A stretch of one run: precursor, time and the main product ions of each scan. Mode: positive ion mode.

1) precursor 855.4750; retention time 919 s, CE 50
|m/z|rel. int.|
|:-:|:-:|
|434.0010|67|
|146.6228|58|
|114.1602|63|
|110.0716|100|

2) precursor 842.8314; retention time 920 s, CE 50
|m/z|rel. int.|
|:-:|:-:|
|660.7936|27|
|337.9726|22|
|304.7867|22|
|199.8164|21|
|110.0714|100|
|109.8821|23|

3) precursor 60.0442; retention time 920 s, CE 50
|m/z|rel. int.|
|:-:|:-:|
|60.0443|100|
|51.9309|1|
|43.0177|35|
|42.0337|3|

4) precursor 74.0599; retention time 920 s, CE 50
|m/z|rel. int.|
|:-:|:-:|
|74.0600|7|
|46.0650|100|

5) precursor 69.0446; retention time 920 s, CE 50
|m/z|rel. int.|
|:-:|:-:|
|69.0446|100|
|62.0124|9|

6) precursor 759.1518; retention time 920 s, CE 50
|m/z|rel. int.|
|:-:|:-:|
|392.1090|49|
|387.9202|38|
|375.3568|47|
|225.2654|49|
|161.0002|42|
|110.0719|100|

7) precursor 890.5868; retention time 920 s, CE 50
|m/z|rel. int.|
|:-:|:-:|
|2258.9058|100|
|935.9154|97|

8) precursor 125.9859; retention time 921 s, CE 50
|m/z|rel. int.|
|:-:|:-:|
|108.0443|84|
|84.9591|100|
|42.0624|47|

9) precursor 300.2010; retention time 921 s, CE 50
|m/z|rel. int.|
|:-:|:-:|
|135.1395|92|
|129.2686|100|
|89.2267|95|
|77.9288|87|

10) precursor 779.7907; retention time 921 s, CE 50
|m/z|rel. int.|
|:-:|:-:|
|3705.3538|100|
|965.6191|82|

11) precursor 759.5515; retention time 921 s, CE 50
|m/z|rel. int.|
|:-:|:-:|
|621.5879|31|
|576.4576|28|
|434.1634|26|
|159.0834|28|
|110.0715|100|
|105.0191|26|
|86.0965|30|

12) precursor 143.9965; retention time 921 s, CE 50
|m/z|rel. int.|
|:-:|:-:|
|72.0809|100|
|64.0154|38|
|61.8128|35|
|61.5835|38|
|58.6196|37|
|46.7167|37|

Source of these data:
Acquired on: Thermo Orbitrap Exploris 240
Run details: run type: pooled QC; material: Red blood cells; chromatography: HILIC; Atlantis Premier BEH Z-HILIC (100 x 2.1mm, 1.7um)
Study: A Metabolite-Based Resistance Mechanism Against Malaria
